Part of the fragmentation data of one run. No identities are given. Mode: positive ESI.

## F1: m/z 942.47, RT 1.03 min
strong (>30%): 942.47
medium (5-30%): 200.86 468.59 705.24 718.05 766.89 777.35 851.37
weak (<5%): 909.09

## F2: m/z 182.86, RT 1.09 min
strong (>30%): 133.76 142.76
medium (5-30%): 83.46 89.81 99.12 111.78 115.78 116.74 124.77 138.74

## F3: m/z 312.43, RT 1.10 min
strong (>30%): 136.70 208.06 222.59 236.47 236.56 276.46 287.44 292.46 294.42 295.45

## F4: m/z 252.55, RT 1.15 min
strong (>30%): 45.24 99.59 158.69 169.66 173.78 198.61 200.61 216.59 224.09 234.57

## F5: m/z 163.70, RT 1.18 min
strong (>30%): 63.49 89.31 97.80 106.79 108.79 115.78 124.77 128.75 133.76 134.26

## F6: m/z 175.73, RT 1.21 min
strong (>30%): 56.98 57.94 98.48 107.77 129.37 138.73 156.71 158.71 172.68 175.69

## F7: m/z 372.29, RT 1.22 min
strong (>30%): 231.54 270.63 283.94 307.39 310.88 320.33 320.38 323.90 354.31 355.32

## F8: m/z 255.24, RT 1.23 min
strong (>30%): 125.74 129.89 154.73 198.61 210.27 216.59 234.57 235.57 236.57 252.54

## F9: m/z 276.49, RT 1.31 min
strong (>30%): 116.75 134.73 136.72 198.61 200.63 216.60 226.55 234.58 244.55 251.52

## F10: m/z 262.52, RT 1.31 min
strong (>30%): 67.14 133.77 188.67 198.61 216.59 222.58 226.56 234.57 244.54 252.54

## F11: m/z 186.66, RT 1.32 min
strong (>30%): 115.78 116.74 122.76 124.78 125.28 133.76 142.76 145.72 156.70 174.71

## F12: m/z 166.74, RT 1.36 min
strong (>30%): 98.30 98.80 106.80 116.78 124.75 124.78 126.78 134.26 134.72 152.70

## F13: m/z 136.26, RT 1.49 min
strong (>30%): 97.83 102.26 116.28 116.74 117.74 124.77 133.77 134.73 134.76
medium (5-30%): 89.23

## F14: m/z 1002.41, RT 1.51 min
strong (>30%): 579.25 748.49 777.83 942.47 943.49
medium (5-30%): 132.98 240.12 905.18 920.49 968.92

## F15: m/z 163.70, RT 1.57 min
strong (>30%): 133.76
medium (5-30%): 116.74 119.92 124.77 128.60 134.26 142.76 146.21 156.71 163.70

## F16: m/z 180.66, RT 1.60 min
strong (>30%): 49.18 76.66 97.81 100.77 113.78 116.74 120.87 128.73 157.72 166.80

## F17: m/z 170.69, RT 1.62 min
strong (>30%): 106.79 116.74 134.27 134.73 152.71
medium (5-30%): 69.01 97.80 97.83 124.77 132.81

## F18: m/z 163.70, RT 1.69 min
strong (>30%): 46.21 88.81 100.16 106.79 115.78 124.77 134.76 142.76 143.25 145.71

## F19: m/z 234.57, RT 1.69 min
strong (>30%): 112.55 139.81 145.74 174.69 180.63 182.62 185.67 198.61 199.61 234.57

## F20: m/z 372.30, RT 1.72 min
strong (>30%): 70.86 100.76 268.44 272.46 297.43 314.67 321.88 336.33 337.33 354.31

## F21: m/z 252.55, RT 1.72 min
strong (>30%): 104.25 112.97 135.46 183.61 187.09 198.61 216.59 234.57 236.57 252.55

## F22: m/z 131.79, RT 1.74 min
strong (>30%): 90.76 116.74 120.74 124.77 125.27
medium (5-30%): 124.96

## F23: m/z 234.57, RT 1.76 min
strong (>30%): 66.81 112.81 169.63 174.70 177.63 194.15 198.61 214.59 216.59 234.58

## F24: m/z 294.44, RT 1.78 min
strong (>30%): 116.75 166.46 194.60 225.53 234.58 235.57 237.51 268.97 270.48 278.46

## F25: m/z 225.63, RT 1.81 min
strong (>30%): 112.81 116.74 120.76 138.74 146.35 156.72 162.67 174.70 185.67 202.66

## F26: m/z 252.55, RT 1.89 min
strong (>30%): 198.61 216.59 234.57 252.54
medium (5-30%): 200.62 218.59 221.70 232.66 235.56 236.54

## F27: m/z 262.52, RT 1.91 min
strong (>30%): 166.70 176.71 191.63 198.61 226.56 231.57 235.57 244.54 246.45 248.54

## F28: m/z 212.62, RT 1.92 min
strong (>30%): 107.79 115.78 120.76 124.77 133.76 134.26 134.73 134.76 136.72 142.75

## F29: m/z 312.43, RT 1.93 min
strong (>30%): 215.55 219.52 253.52 254.49 258.48 276.46 291.42 294.44 295.44 308.42

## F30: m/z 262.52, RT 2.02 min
strong (>30%): 116.74 147.69 164.70 198.61 200.61 202.62 206.56 234.57 237.54 252.53

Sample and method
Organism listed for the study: Bryozoans and Tunicates
Acquired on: maXis
Study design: Benthic interaction samples (mostly bryozoans and tunicates) were collected from ARMS plates in Moorea.
Preparation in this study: Extracted with ethyl acetate and methanol; UPLC-MS/MS on a Bruker maXis qTOF.
Sample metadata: extract: ethyl acetate and methanol; setting: ARMS plates, Moorea, Pacific Ocean; method: UPLC-MS/MS qTOF maXis
Data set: Moorea Interactions 2014 UPLC-MS/MS qTOF Maxis
Keywords: Test complete submission
Accession: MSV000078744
